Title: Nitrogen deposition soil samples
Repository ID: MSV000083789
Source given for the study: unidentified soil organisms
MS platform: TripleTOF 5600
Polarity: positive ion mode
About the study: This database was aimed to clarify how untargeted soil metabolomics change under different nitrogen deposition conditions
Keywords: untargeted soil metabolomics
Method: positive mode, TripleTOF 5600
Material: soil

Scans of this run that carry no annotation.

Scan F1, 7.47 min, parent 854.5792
351.121	100
529.302	98
453.177	91
557.250	88
837.533	62
89.065	60
291.241	18

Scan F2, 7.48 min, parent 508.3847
473.344	100
381.299	56
325.267	28
399.303	22
455.337	14
95.085	10
491.239	10
473.397	10
261.261	8
473.288	6
237.188	6
201.169	5
307.278	5
71.085	4

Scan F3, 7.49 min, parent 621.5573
296.256	100
324.293	76
307.267	42
308.286	28
291.258	17
279.231	16
324.247	12
261.256	10
193.161	9
105.069	7
99.084	5
565.897	4
243.207	4

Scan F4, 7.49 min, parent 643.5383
346.272	100
318.241	61
320.257	10
507.299	7
348.298	6
347.293	5
348.273	4
330.173	4

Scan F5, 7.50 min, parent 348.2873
348.286	100
133.064	30
105.071	11
107.049	11
145.062	9
163.074	9
181.084	7
302.241	5
91.056	4
121.062	4
237.086	4
207.101	3
79.056	2

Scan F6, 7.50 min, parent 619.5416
324.289	100
320.255	84
307.268	31
322.263	16
95.086	11
321.254	11

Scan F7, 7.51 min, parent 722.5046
722.500	100
705.491	28
291.231	12
133.085	5
89.060	5
177.110	3
335.257	3
425.217	3
579.347	3
320.260	2
193.123	2
273.226	2
255.161	2
247.213	2

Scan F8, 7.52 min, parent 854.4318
351.124	100
453.187	46
717.350	22
319.096	16
808.575	15
323.119	10
735.331	10
735.356	10
557.245	9
327.130	8
557.264	6
808.601	5
421.165	3

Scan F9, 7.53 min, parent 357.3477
60.082	100
245.228	30
263.232	28
291.254	16
43.056	14
80.051	10
296.231	8
179.179	6
105.068	6
280.259	6
155.107	6
69.070	4

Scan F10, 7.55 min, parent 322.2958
159.112	100
113.131	56
71.089	36
95.084	10

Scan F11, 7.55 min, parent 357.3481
60.083	100
198.094	63
296.234	26
263.238	25
109.100	12
95.085	11
93.072	10
81.072	7
97.099	5
189.173	4

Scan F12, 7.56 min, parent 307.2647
67.057	100
95.090	71
109.102	64
95.083	60
107.084	51
121.097	40
105.069	38
83.088	33
81.068	11

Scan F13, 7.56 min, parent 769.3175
737.290	100
769.326	58
651.254	27
707.269	24
719.274	10
737.332	9
437.257	7
737.254	7
621.250	6
603.214	6
559.237	6
707.317	4
437.349	3

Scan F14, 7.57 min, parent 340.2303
296.234	100
198.094	82
340.229	71
109.103	65
191.176	64
107.082	60
304.209	54
91.053	44
106.067	36
133.088	36
184.072	32
180.081	31
121.098	26
105.068	24

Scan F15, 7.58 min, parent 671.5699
346.272	100
654.440	47
210.150	22
654.416	15
196.134	13
214.146	13
281.265	13
299.279	6
655.427	6
314.201	5
347.298	4
314.185	4
298.285	4

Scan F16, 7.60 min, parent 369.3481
307.267	100
324.284	65
289.255	44
95.085	30
324.302	28
46.069	21
81.069	21
123.114	17
67.057	17
109.102	16
91.051	15
57.073	12
93.073	5
43.059	3

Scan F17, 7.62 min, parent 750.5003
750.496	100
247.205	14
133.089	11
320.257	5
298.271	5
73.025	5
205.107	4
89.059	3

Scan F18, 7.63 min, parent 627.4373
298.274	100
280.265	92
330.171	47
263.234	38
627.442	18
163.074	12
281.236	11
189.163	9
156.141	8
123.115	7
177.087	6
172.138	6
609.451	6
139.110	6

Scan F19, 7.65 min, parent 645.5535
348.288	100
320.257	98
291.277	7

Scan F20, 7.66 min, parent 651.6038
308.292	100
291.272	28
325.288	18
273.259	16
307.255	7
207.213	5
551.377	5
615.571	4

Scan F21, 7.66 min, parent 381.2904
255.146	100
297.189	94
213.101	92
94.066	68
339.235	63
136.109	26
77.038	5
178.159	4

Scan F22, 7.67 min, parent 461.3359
382.301	100
256.144	80
340.244	47
298.205	39
382.282	34
381.290	28
136.122	23
351.293	21
165.089	20
94.067	19
443.290	18
339.224	11
297.197	10
255.146	9

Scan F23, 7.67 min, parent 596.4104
281.268	100
280.266	69
135.114	52
536.358	52
95.086	51
264.246	48
308.287	39
299.277	39
149.134	36
196.176	31
195.107	31
177.165	20
421.284	15
298.273	13

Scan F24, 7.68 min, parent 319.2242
93.069	100
67.056	34

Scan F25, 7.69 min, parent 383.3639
324.288	100
307.259	68
60.084	55
257.153	50
95.087	23
319.203	16
107.088	12
145.104	11
141.132	11
81.071	10
165.162	9
341.251	8
319.183	8
69.074	7

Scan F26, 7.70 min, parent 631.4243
289.184	100
324.287	87
307.195	85
221.152	41
289.220	35
256.261	33
614.465	17
151.079	17
145.101	17
123.040	15
167.031	13
263.204	11
177.054	9
149.057	8

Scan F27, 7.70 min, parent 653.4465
324.289	100
307.261	20
259.168	7
330.301	5
356.327	5
635.420	4

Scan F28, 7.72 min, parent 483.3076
311.257	100
199.079	14
149.132	12
483.304	11
373.288	9
328.289	9
299.129	8
317.232	4
227.188	4
157.104	3

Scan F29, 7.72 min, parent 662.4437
662.438	100
205.106	11
439.286	9
617.402	8
291.230	7
247.213	3
89.061	3
133.085	2
73.030	2
147.115	1

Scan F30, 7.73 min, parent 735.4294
718.397	100
305.151	70
735.430	47
690.404	34
653.358	33
700.383	30
396.260	30
658.421	15
274.125	12
718.505	12
669.373	11
335.188	11
260.130	9
257.154	9

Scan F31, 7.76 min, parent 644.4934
644.490	100
459.289	31
459.272	23
177.113	20
346.264	20
133.088	13
89.062	9
347.283	7
366.292	3

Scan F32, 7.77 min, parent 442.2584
424.298	100
191.182	36
400.246	22
95.081	22
204.065	21
149.125	18
322.216	13
74.101	13
276.139	12
89.063	11
46.067	8
211.148	5

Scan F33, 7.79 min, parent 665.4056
177.056	100
407.327	85
665.405	76
435.320	54
425.351	51
435.336	32
453.333	30
325.297	28
195.063	25
647.650	24
145.031	20
381.398	18
265.193	15
189.161	13

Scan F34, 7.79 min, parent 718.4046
665.593	100
395.183	57
384.323	52
401.346	48
718.413	40
305.143	34
701.635	34
701.445	29
683.619	23
701.610	22
346.270	19
305.154	17
346.247	13
396.253	11

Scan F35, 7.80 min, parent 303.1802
121.014	100
285.169	42
203.092	33
118.999	30
75.026	7
137.005	6
95.079	6
219.081	5
104.985	4

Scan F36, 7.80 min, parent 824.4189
321.114	100
525.243	75
339.121	35
423.182	21
193.050	14
147.041	12
423.163	10
161.062	8
585.241	8
494.236	7
289.087	6
175.044	4
425.152	3

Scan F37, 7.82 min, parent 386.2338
386.235	100
326.216	98
336.291	16
368.301	10
351.324	10
190.087	9
280.209	9
135.119	6
107.089	4

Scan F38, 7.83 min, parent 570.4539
553.423	100
535.383	27
163.075	19
133.077	17
107.047	12
181.085	12
177.108	12
163.069	11
89.061	11
85.103	8
67.057	7
57.074	7
105.073	6
101.062	6

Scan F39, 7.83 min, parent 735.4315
305.150	100
718.403	79
653.349	38
735.440	22
274.130	19
245.122	18
420.230	15
700.375	12
396.246	9
609.362	9
669.379	8
405.219	7
700.427	7
682.399	6

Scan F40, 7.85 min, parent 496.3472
299.259	100
193.117	20
184.072	20
317.270	17
95.083	17
207.207	14
125.131	12
151.143	12
69.070	8
89.064	7
243.229	4
225.217	4

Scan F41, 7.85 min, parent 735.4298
718.409	100
305.149	78
700.384	24
653.365	17
718.365	15
396.252	12
609.358	12
653.345	12
690.415	7
169.096	7
274.133	6
420.249	5
420.223	5
669.385	5

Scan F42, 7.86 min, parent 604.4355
263.165	100
177.128	82
207.102	74
531.303	38
121.067	33
587.399	20
475.234	18
87.044	17
587.418	15
219.140	12
133.085	7
568.451	5
133.063	5
121.061	5

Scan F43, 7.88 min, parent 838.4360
209.080	100
293.134	78
423.170	44
820.441	27
358.376	27
455.201	10
199.073	10
191.068	5

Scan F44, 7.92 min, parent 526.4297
509.410	100
526.437	94
473.341	66
133.084	37
89.060	34
99.115	16
509.393	14
327.192	11
109.098	7
221.140	5
85.101	4
45.036	4

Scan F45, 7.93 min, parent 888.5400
888.529	100
888.553	62
870.529	33
405.197	14
870.554	10
853.519	10
271.141	9
565.318	8

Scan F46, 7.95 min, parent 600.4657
600.460	100
583.447	63
89.060	28
133.088	24
415.238	14
133.068	9
564.385	8
177.110	7
257.251	5
582.483	4
85.104	4
221.138	4
169.193	3
145.070	3

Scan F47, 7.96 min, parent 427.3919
409.379	100
427.392	45
410.369	33
230.250	20
295.234	19
212.240	10
102.062	5
180.136	5
95.086	5
159.116	5
79.054	4
135.121	4
131.088	4
121.064	4

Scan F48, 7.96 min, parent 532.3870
532.386	100
515.352	64
289.192	63
255.210	63
402.267	61
261.199	40
120.082	31
261.157	30
479.367	29
402.292	26
374.248	25
487.352	24
233.163	20
227.173	20

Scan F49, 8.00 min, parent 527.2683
300.228	100
323.126	45
229.233	36
228.231	29
291.098	24
393.162	23
301.146	21
137.059	19
199.080	16
179.070	16
175.074	14
282.257	14
510.405	11
509.337	11

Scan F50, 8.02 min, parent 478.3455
316.285	100
425.298	24
461.340	17
443.314	16
237.142	11
397.305	10
305.237	10
305.265	10
228.268	9
237.084	8
298.262	7
71.084	7
69.070	6
237.159	6

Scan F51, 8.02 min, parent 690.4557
259.170	100
690.464	21
543.285	13
203.102	12
413.236	5

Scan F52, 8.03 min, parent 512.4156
495.386	100
89.061	44
133.088	37
177.108	30
327.200	19
257.248	19
221.137	16
83.086	16
45.039	15
213.219	15
85.103	9
71.084	6
79.055	6
301.274	6

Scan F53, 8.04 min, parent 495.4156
198.149	100
180.139	49
121.099	38
477.326	38
316.282	31
280.259	29
216.159	25
477.357	19
109.103	18
95.084	13
89.060	8
45.037	6
135.114	5
97.099	4

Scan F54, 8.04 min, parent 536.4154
501.377	100
427.335	28
409.335	22
353.305	18
335.294	9
483.355	7
281.049	6
289.289	4
483.399	4

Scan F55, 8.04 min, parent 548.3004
119.085	100
531.270	57
263.127	26
133.066	16
530.394	15
397.191	7
451.350	5
411.177	5
321.234	5
91.057	4
83.047	3

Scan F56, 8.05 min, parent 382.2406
148.037	100
336.159	68
298.195	64
256.155	43
192.065	40
340.250	30
350.207	23
255.148	20
214.108	18
367.208	16
59.050	14
115.077	13
94.068	12
186.023	11

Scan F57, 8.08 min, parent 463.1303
281.051	100
207.032	48
223.063	42
355.072	25
297.082	19
265.018	14
266.997	14
149.049	5
341.021	4
371.103	4
190.999	3

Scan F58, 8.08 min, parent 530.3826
407.334	100
435.332	83
281.057	50
151.110	45
161.131	41
409.307	34
207.037	33
495.329	32
453.339	24
147.116	24
189.162	23
228.229	21
187.149	21
389.324	17

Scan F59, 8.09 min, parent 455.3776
437.377	100
240.230	96
419.316	90
131.087	32
395.340	29
381.345	29
437.292	23
392.264	22
133.100	21
191.150	20
336.196	20
165.122	19
163.115	19
95.088	18

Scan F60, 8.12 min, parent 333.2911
80.050	100
